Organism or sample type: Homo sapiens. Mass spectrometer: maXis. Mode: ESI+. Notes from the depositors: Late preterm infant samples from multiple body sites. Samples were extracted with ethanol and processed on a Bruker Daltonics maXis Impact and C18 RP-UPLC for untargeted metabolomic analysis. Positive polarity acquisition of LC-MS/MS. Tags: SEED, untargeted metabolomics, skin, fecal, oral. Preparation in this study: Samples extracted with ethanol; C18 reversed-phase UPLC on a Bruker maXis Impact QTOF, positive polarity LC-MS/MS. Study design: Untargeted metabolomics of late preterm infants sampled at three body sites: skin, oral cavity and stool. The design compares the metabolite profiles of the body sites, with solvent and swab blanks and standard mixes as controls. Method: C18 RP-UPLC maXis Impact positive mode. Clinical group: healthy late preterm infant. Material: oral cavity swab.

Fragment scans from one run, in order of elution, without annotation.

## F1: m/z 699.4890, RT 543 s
[99.082,1%]|[117.094,4%]|[157.105,2%]|[157.126,1%]|[175.135,4%]|[186.129,2%]|[313.202,2%]|[331.214,2%]|[389.257,4%]|[447.301,5%]|[505.339,3%]|[506.348,1%]|[563.386,3%]|[621.425,3%]|[679.472,2%]|[696.477,2%]|[697.465,1%]|[699.488,100%]

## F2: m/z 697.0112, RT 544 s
[117.093,20%]|[157.108,8%]|[157.124,8%]|[175.136,13%]|[186.127,11%]|[233.180,12%]|[331.213,9%]|[389.258,16%]|[437.224,13%]|[447.303,20%]|[505.352,28%]|[506.356,11%]|[563.388,14%]|[621.428,13%]|[679.463,8%]|[693.464,100%]|[694.471,77%]|[695.474,29%]

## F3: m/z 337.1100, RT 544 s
[298.315,45%]|[299.320,6%]|[335.185,5%]|[335.220,3%]|[337.109,100%]

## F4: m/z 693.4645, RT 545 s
[108.087,8%]|[115.078,10%]|[117.095,22%]|[175.136,36%]|[227.134,8%]|[233.181,13%]|[313.207,10%]|[379.360,9%]|[389.255,17%]|[437.220,9%]|[447.298,16%]|[505.344,22%]|[563.382,11%]|[621.425,11%]|[679.473,22%]|[690.467,11%]|[691.473,29%]|[693.465,100%]

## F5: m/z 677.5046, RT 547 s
[115.077,5%]|[175.135,4%]|[337.109,45%]|[338.115,7%]|[365.142,100%]|[366.146,19%]|[674.495,5%]|[675.463,8%]

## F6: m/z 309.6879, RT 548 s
[116.974,73%]|[118.970,38%]|[119.089,10%]|[119.968,12%]|[125.132,9%]|[135.083,100%]|[135.120,8%]|[139.990,59%]|[141.986,24%]|[161.098,13%]|[189.131,16%]|[232.188,8%]|[299.241,12%]

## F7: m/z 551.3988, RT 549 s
[89.064,2%]|[125.099,2%]|[249.152,2%]|[269.142,9%]|[337.106,2%]|[341.310,3%]|[549.292,2%]|[549.384,45%]|[551.400,100%]

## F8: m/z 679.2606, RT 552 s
[337.111,46%]|[338.114,9%]|[365.143,100%]|[366.144,20%]|[677.465,6%]

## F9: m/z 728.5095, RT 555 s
[117.093,4%]|[157.106,2%]|[175.137,3%]|[186.126,2%]|[233.177,2%]|[331.215,2%]|[389.256,5%]|[447.299,5%]|[505.341,5%]|[563.383,4%]|[621.424,4%]|[679.466,3%]|[725.509,11%]|[725.843,13%]|[726.178,10%]|[726.510,5%]|[726.846,2%]|[728.509,100%]

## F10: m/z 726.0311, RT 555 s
[117.093,77%]|[157.107,35%]|[157.124,38%]|[175.136,73%]|[186.128,38%]|[233.178,30%]|[313.202,29%]|[331.213,30%]|[389.257,74%]|[447.300,91%]|[505.343,81%]|[506.345,26%]|[563.387,61%]|[621.427,48%]|[679.467,40%]|[723.401,100%]|[724.407,49%]|[724.472,34%]

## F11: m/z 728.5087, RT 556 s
[117.092,4%]|[157.106,2%]|[175.136,3%]|[186.128,2%]|[233.178,2%]|[331.214,2%]|[337.109,6%]|[389.257,5%]|[447.298,6%]|[505.340,4%]|[563.385,4%]|[621.431,3%]|[679.471,2%]|[725.510,10%]|[725.845,12%]|[726.175,9%]|[726.514,5%]|[728.509,100%]

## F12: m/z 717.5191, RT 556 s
[115.077,39%]|[117.093,100%]|[157.106,31%]|[157.125,30%]|[175.137,88%]|[186.127,33%]|[233.179,35%]|[313.204,29%]|[331.216,29%]|[389.257,59%]|[409.274,25%]|[447.298,82%]|[448.305,26%]|[505.343,84%]|[563.384,65%]|[621.427,45%]|[679.468,43%]|[715.543,32%]

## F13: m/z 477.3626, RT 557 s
[107.088,2%]|[362.212,2%]|[475.308,2%]|[477.361,100%]

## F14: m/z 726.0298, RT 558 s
[115.077,55%]|[117.093,84%]|[157.110,38%]|[157.124,53%]|[175.136,52%]|[186.126,38%]|[215.149,37%]|[313.205,32%]|[389.256,77%]|[438.296,39%]|[447.298,100%]|[505.340,76%]|[563.384,72%]|[621.427,46%]|[622.426,36%]|[679.468,60%]|[723.404,56%]|[724.403,33%]

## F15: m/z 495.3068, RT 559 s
[282.923,1%]|[492.383,2%]|[493.330,1%]|[495.307,100%]

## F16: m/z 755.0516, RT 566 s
[99.082,34%]|[117.092,100%]|[157.105,34%]|[157.125,35%]|[175.135,89%]|[186.127,50%]|[233.179,47%]|[291.219,25%]|[389.255,53%]|[447.298,83%]|[505.339,82%]|[563.382,75%]|[621.429,56%]|[622.429,26%]|[679.466,39%]|[737.514,33%]|[751.531,24%]|[753.550,26%]

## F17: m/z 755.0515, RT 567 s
[115.078,24%]|[117.092,100%]|[157.106,46%]|[157.125,40%]|[175.136,94%]|[186.127,57%]|[215.149,33%]|[233.179,39%]|[389.256,74%]|[447.299,96%]|[448.303,33%]|[505.340,97%]|[563.382,77%]|[564.385,28%]|[621.426,61%]|[679.471,58%]|[680.470,26%]|[737.508,43%]

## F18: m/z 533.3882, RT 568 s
[262.256,2%]|[381.797,2%]|[531.394,21%]|[533.388,100%]

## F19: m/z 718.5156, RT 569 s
[117.092,100%]|[175.136,81%]|[186.126,61%]|[227.130,81%]|[262.258,75%]|[263.262,59%]|[380.251,69%]|[389.255,72%]|[409.273,94%]|[438.293,84%]|[447.295,89%]|[467.314,73%]|[496.336,77%]|[505.343,99%]|[533.387,62%]|[563.385,79%]|[621.426,70%]|[679.463,53%]

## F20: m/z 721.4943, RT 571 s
[117.092,73%]|[380.252,59%]|[389.256,69%]|[409.273,80%]|[409.774,51%]|[438.292,87%]|[438.796,50%]|[447.298,79%]|[467.318,86%]|[467.817,52%]|[496.336,64%]|[505.340,55%]|[525.357,56%]|[525.856,40%]|[563.382,41%]|[621.427,52%]|[679.469,44%]|[721.498,100%]

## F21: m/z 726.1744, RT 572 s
[117.092,11%]|[186.126,7%]|[380.250,11%]|[389.257,8%]|[409.272,13%]|[438.294,16%]|[447.297,12%]|[467.314,14%]|[467.820,6%]|[496.337,12%]|[496.840,7%]|[505.343,8%]|[525.359,7%]|[554.884,6%]|[563.386,10%]|[621.428,10%]|[679.470,10%]|[726.177,100%]

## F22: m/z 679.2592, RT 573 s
[184.076,4%]|[337.109,50%]|[338.113,10%]|[365.141,100%]|[366.143,19%]|[677.479,4%]

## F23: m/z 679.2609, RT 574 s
[184.076,4%]|[337.109,47%]|[338.113,10%]|[365.141,100%]|[366.144,25%]|[677.473,5%]

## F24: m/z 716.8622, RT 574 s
[117.093,97%]|[157.124,41%]|[175.135,74%]|[233.178,38%]|[351.230,37%]|[380.252,53%]|[389.257,74%]|[409.274,65%]|[438.294,88%]|[447.300,100%]|[467.314,79%]|[496.338,63%]|[496.836,36%]|[505.340,69%]|[525.355,49%]|[563.382,57%]|[621.424,60%]|[679.471,53%]

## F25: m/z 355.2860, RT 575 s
[284.299,10%]|[353.160,5%]|[353.245,6%]|[355.287,100%]

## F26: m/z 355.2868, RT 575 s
[105.033,5%]|[284.297,10%]|[308.902,6%]|[355.286,100%]

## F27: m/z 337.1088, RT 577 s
[93.070,4%]|[95.084,4%]|[97.103,3%]|[111.082,4%]|[149.134,3%]|[174.990,3%]|[308.906,3%]|[335.188,9%]|[337.109,100%]

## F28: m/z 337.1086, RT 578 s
[95.085,4%]|[107.085,3%]|[142.125,3%]|[335.185,4%]|[337.108,100%]

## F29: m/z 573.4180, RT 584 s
[261.114,6%]|[317.176,100%]|[318.180,21%]|[319.188,7%]|[337.107,6%]|[365.138,5%]|[573.418,29%]

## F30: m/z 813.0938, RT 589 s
[115.077,31%]|[117.092,88%]|[157.123,36%]|[175.135,87%]|[186.127,66%]|[233.177,55%]|[331.214,27%]|[389.254,87%]|[447.298,100%]|[505.339,93%]|[506.341,33%]|[563.382,73%]|[621.426,67%]|[634.583,45%]|[679.465,75%]|[680.469,36%]|[737.510,60%]|[795.550,33%]

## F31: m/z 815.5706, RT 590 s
[99.080,2%]|[117.092,6%]|[157.106,3%]|[157.124,2%]|[175.135,4%]|[186.127,4%]|[215.149,2%]|[233.177,3%]|[389.254,6%]|[447.298,6%]|[505.340,6%]|[506.344,2%]|[563.383,6%]|[621.423,5%]|[679.467,5%]|[737.509,4%]|[795.552,3%]|[815.570,100%]

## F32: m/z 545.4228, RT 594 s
[203.094,5%]|[209.035,5%]|[232.116,5%]|[251.061,6%]|[261.149,100%]|[262.151,17%]|[337.110,14%]|[383.338,7%]|[389.250,8%]|[447.299,8%]|[505.343,4%]|[543.416,5%]|[545.420,50%]

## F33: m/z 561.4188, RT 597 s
[275.130,3%]|[277.145,5%]|[282.282,3%]|[310.321,3%]|[337.109,7%]|[559.400,9%]|[559.511,2%]|[561.418,100%]

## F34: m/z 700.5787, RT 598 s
[252.272,10%]|[264.272,100%]|[265.275,18%]|[282.281,14%]|[502.503,7%]|[520.514,15%]|[521.517,6%]|[682.569,8%]|[697.565,7%]

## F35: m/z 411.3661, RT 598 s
[95.087,3%]|[105.072,4%]|[107.049,5%]|[119.088,3%]|[135.118,5%]|[157.102,5%]|[171.122,3%]|[225.169,3%]|[411.366,100%]

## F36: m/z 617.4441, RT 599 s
[289.945,4%]|[331.954,7%]|[333.172,7%]|[351.961,8%]|[353.959,4%]|[393.974,15%]|[411.366,5%]|[413.979,8%]|[415.978,9%]|[455.991,13%]|[457.990,6%]|[475.998,16%]|[477.992,28%]|[540.011,72%]|[541.016,3%]|[558.021,28%]|[615.434,9%]|[617.446,100%]

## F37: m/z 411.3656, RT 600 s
[81.071,17%]|[95.087,6%]|[105.066,5%]|[145.102,7%]|[147.117,7%]|[157.102,9%]|[411.367,100%]

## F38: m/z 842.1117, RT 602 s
[99.082,28%]|[117.092,100%]|[157.107,32%]|[157.122,29%]|[175.135,80%]|[186.127,48%]|[233.178,49%]|[331.213,23%]|[389.256,59%]|[447.298,79%]|[505.341,74%]|[563.381,73%]|[621.422,70%]|[622.428,26%]|[679.464,62%]|[680.467,26%]|[737.508,58%]|[795.551,39%]

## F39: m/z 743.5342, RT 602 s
[117.091,15%]|[175.136,10%]|[250.257,11%]|[262.255,100%]|[263.256,17%]|[280.265,11%]|[389.256,11%]|[438.292,17%]|[447.299,15%]|[467.314,13%]|[496.330,10%]|[505.338,12%]|[544.514,28%]|[545.518,11%]|[562.526,23%]|[563.382,10%]|[679.469,11%]|[737.508,11%]

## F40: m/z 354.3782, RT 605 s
[102.093,8%]|[354.378,100%]

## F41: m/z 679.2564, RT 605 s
[337.108,52%]|[338.110,12%]|[365.140,100%]|[366.142,24%]|[677.477,10%]

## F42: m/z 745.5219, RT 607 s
[380.247,10%]|[389.257,11%]|[409.272,12%]|[438.293,16%]|[438.796,11%]|[447.296,12%]|[467.316,16%]|[467.815,12%]|[496.334,15%]|[496.837,10%]|[505.340,12%]|[525.352,11%]|[554.377,9%]|[563.382,9%]|[621.424,9%]|[679.465,9%]|[737.510,15%]|[745.522,100%]

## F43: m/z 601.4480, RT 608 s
[317.175,100%]|[318.178,19%]|[411.365,38%]|[412.369,12%]|[601.449,31%]

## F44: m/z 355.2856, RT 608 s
[353.271,5%]|[355.286,100%]

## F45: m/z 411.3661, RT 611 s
[81.071,13%]|[119.084,4%]|[121.104,5%]|[123.116,4%]|[133.101,4%]|[135.118,4%]|[159.118,9%]|[197.136,5%]|[411.366,100%]

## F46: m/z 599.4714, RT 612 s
[315.159,5%]|[317.175,100%]|[318.179,13%]|[411.367,50%]|[412.368,15%]

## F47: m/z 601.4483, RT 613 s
[315.159,4%]|[317.175,100%]|[318.179,19%]|[319.185,4%]|[411.365,8%]|[599.432,6%]|[601.448,38%]

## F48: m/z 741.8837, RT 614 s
[117.092,64%]|[157.122,48%]|[175.135,48%]|[380.250,53%]|[389.254,53%]|[409.272,77%]|[438.292,100%]|[438.794,44%]|[447.297,84%]|[467.315,73%]|[467.814,55%]|[496.335,75%]|[505.338,68%]|[554.377,50%]|[563.381,59%]|[621.424,52%]|[679.465,68%]|[737.509,74%]

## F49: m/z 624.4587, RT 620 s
[477.992,4%]|[540.009,10%]|[622.033,100%]

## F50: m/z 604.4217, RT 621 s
[89.059,5%]|[133.086,6%]|[134.096,1%]|[144.079,4%]|[166.092,4%]|[177.114,3%]|[227.203,1%]|[293.173,2%]|[317.181,1%]|[333.188,2%]|[365.141,1%]|[377.212,1%]|[421.240,1%]|[601.450,2%]|[601.490,2%]|[602.446,1%]|[602.517,1%]|[604.421,100%]

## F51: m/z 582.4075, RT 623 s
[89.059,5%]|[117.088,5%]|[177.111,4%]|[209.122,4%]|[299.165,4%]|[301.178,8%]|[331.215,5%]|[365.142,5%]|[371.243,4%]|[380.254,5%]|[380.752,5%]|[389.257,4%]|[409.267,5%]|[438.299,6%]|[447.300,6%]|[505.333,9%]|[579.496,6%]|[582.409,100%]

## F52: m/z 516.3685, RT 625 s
[89.061,4%]|[133.089,4%]|[166.092,2%]|[177.115,4%]|[201.094,4%]|[377.216,2%]|[481.263,3%]|[513.396,6%]|[514.396,5%]|[516.367,100%]

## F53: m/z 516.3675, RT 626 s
[133.086,8%]|[513.402,6%]|[516.367,100%]

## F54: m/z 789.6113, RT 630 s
[89.061,1%]|[133.088,1%]|[177.114,1%]|[789.612,100%]

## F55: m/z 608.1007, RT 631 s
[117.091,62%]|[174.073,58%]|[175.134,29%]|[203.095,53%]|[232.117,38%]|[261.137,42%]|[331.213,43%]|[380.251,60%]|[389.255,100%]|[409.270,65%]|[429.284,31%]|[438.292,53%]|[438.792,31%]|[447.295,88%]|[448.297,32%]|[467.309,44%]|[505.340,93%]|[563.381,77%]

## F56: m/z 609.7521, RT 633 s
[117.092,5%]|[133.086,2%]|[174.074,3%]|[175.135,2%]|[232.116,3%]|[233.115,2%]|[249.066,2%]|[313.201,3%]|[371.245,3%]|[380.246,3%]|[389.253,7%]|[409.269,3%]|[438.292,4%]|[447.297,7%]|[467.312,3%]|[505.338,7%]|[563.379,6%]|[609.752,100%]

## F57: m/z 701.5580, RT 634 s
[365.139,1%]|[701.558,100%]

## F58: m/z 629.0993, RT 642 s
[117.092,5%]|[174.073,4%]|[203.096,4%]|[232.115,5%]|[249.063,5%]|[317.175,17%]|[380.249,4%]|[389.253,8%]|[409.270,5%]|[438.295,5%]|[447.294,10%]|[467.311,6%]|[496.335,5%]|[505.338,10%]|[563.380,9%]|[621.423,9%]|[626.510,4%]|[629.099,100%]

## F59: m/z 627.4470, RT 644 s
[117.091,44%]|[174.073,39%]|[175.134,35%]|[203.094,37%]|[232.115,47%]|[317.174,61%]|[331.211,36%]|[389.255,71%]|[409.270,54%]|[438.290,52%]|[447.293,100%]|[467.313,45%]|[505.337,59%]|[563.381,79%]|[621.422,75%]|[622.423,34%]|[624.035,78%]|[625.503,69%]

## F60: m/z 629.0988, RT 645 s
[117.092,5%]|[174.074,4%]|[175.134,4%]|[186.126,4%]|[203.094,4%]|[313.200,5%]|[380.251,5%]|[389.254,8%]|[409.271,7%]|[438.291,5%]|[447.296,12%]|[467.312,4%]|[496.331,4%]|[505.338,8%]|[563.378,7%]|[621.424,9%]|[622.426,4%]|[629.099,100%]

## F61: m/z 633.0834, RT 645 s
[155.079,12%]|[174.074,27%]|[175.071,13%]|[203.095,16%]|[209.033,12%]|[232.114,20%]|[247.048,11%]|[249.064,14%]|[307.108,11%]|[365.147,11%]|[423.189,10%]|[505.338,10%]|[563.380,15%]|[621.422,16%]|[629.101,14%]|[629.433,86%]|[629.768,100%]|[630.104,43%]

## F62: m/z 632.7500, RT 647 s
[174.075,11%]|[203.094,8%]|[209.034,8%]|[232.116,9%]|[247.049,5%]|[249.065,7%]|[307.109,5%]|[365.150,5%]|[423.190,6%]|[447.295,5%]|[505.334,7%]|[539.273,5%]|[563.380,6%]|[621.424,7%]|[629.098,53%]|[629.433,100%]|[629.766,54%]|[630.104,19%]

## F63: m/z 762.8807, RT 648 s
[117.092,100%]|[157.124,58%]|[175.135,82%]|[186.126,54%]|[389.252,53%]|[409.270,69%]|[438.290,91%]|[447.296,93%]|[467.309,75%]|[496.332,67%]|[505.339,77%]|[525.353,54%]|[554.375,48%]|[563.382,55%]|[583.393,51%]|[621.421,71%]|[679.467,61%]|[737.506,67%]

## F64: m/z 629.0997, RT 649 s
[117.092,4%]|[175.136,3%]|[203.094,3%]|[249.064,3%]|[313.199,3%]|[331.211,4%]|[380.250,5%]|[389.254,8%]|[409.270,5%]|[438.290,5%]|[447.295,9%]|[448.297,3%]|[467.313,4%]|[496.335,3%]|[505.337,8%]|[563.379,7%]|[621.423,9%]|[629.099,100%]

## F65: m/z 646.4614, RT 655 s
[115.964,52%]|[117.091,74%]|[156.992,59%]|[175.134,52%]|[213.934,84%]|[231.943,100%]|[233.941,44%]|[236.949,70%]|[254.960,78%]|[380.248,45%]|[389.251,94%]|[409.270,53%]|[438.290,73%]|[447.293,91%]|[467.314,60%]|[505.337,91%]|[563.381,88%]|[621.420,80%]

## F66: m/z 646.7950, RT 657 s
[117.092,51%]|[156.992,38%]|[175.135,37%]|[186.125,39%]|[213.933,45%]|[231.946,51%]|[254.960,40%]|[313.199,37%]|[380.249,43%]|[389.252,80%]|[409.268,52%]|[438.292,74%]|[447.294,100%]|[467.311,53%]|[496.332,36%]|[505.337,75%]|[563.377,62%]|[621.423,82%]

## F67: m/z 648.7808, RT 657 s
[117.091,10%]|[175.134,8%]|[213.934,7%]|[231.944,8%]|[337.107,13%]|[351.228,6%]|[380.249,10%]|[389.252,14%]|[409.270,11%]|[438.292,12%]|[447.295,17%]|[467.313,10%]|[496.334,8%]|[505.338,13%]|[563.380,14%]|[621.422,18%]|[622.423,6%]|[648.781,100%]

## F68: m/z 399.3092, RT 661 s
[107.088,4%]|[115.965,6%]|[116.973,7%]|[117.960,6%]|[147.118,6%]|[149.987,3%]|[157.019,3%]|[161.131,3%]|[395.976,4%]|[396.422,13%]|[397.426,9%]|[399.310,100%]

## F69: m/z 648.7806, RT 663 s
[117.092,7%]|[175.135,6%]|[313.200,6%]|[337.105,7%]|[371.244,6%]|[380.249,9%]|[389.252,12%]|[409.270,10%]|[409.771,6%]|[438.290,10%]|[447.295,17%]|[467.311,9%]|[496.334,6%]|[505.336,11%]|[563.380,11%]|[621.419,12%]|[622.425,6%]|[648.781,100%]

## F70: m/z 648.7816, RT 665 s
[117.092,7%]|[175.134,6%]|[337.106,10%]|[351.227,6%]|[371.243,6%]|[380.248,8%]|[389.254,13%]|[409.269,10%]|[438.292,10%]|[438.794,6%]|[447.295,14%]|[467.310,9%]|[496.332,8%]|[505.339,13%]|[525.357,6%]|[563.379,13%]|[621.422,14%]|[648.781,100%]

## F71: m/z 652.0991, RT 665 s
[174.075,5%]|[232.117,4%]|[249.065,5%]|[337.108,17%]|[648.106,7%]|[648.447,83%]|[648.781,100%]|[649.115,64%]|[649.449,22%]|[649.784,8%]

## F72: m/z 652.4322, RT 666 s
[174.072,13%]|[175.071,6%]|[203.094,6%]|[232.116,6%]|[249.062,10%]|[307.105,8%]|[337.107,36%]|[338.109,8%]|[365.146,9%]|[447.293,6%]|[505.334,5%]|[539.280,5%]|[621.424,10%]|[648.445,16%]|[648.781,86%]|[649.116,100%]|[649.450,49%]|[649.782,12%]

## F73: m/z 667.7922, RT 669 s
[117.092,10%]|[175.133,5%]|[203.094,6%]|[313.197,4%]|[351.227,6%]|[380.247,9%]|[389.256,8%]|[409.267,7%]|[438.289,8%]|[447.296,8%]|[467.310,6%]|[467.813,5%]|[496.332,6%]|[505.338,9%]|[525.354,5%]|[563.379,6%]|[621.415,5%]|[667.793,100%]

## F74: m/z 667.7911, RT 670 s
[117.091,6%]|[175.137,4%]|[186.125,4%]|[351.225,4%]|[380.251,5%]|[389.252,7%]|[409.270,8%]|[438.288,7%]|[438.794,5%]|[447.296,9%]|[467.312,7%]|[467.818,5%]|[496.331,4%]|[505.336,10%]|[563.377,10%]|[621.423,9%]|[622.430,5%]|[667.794,100%]
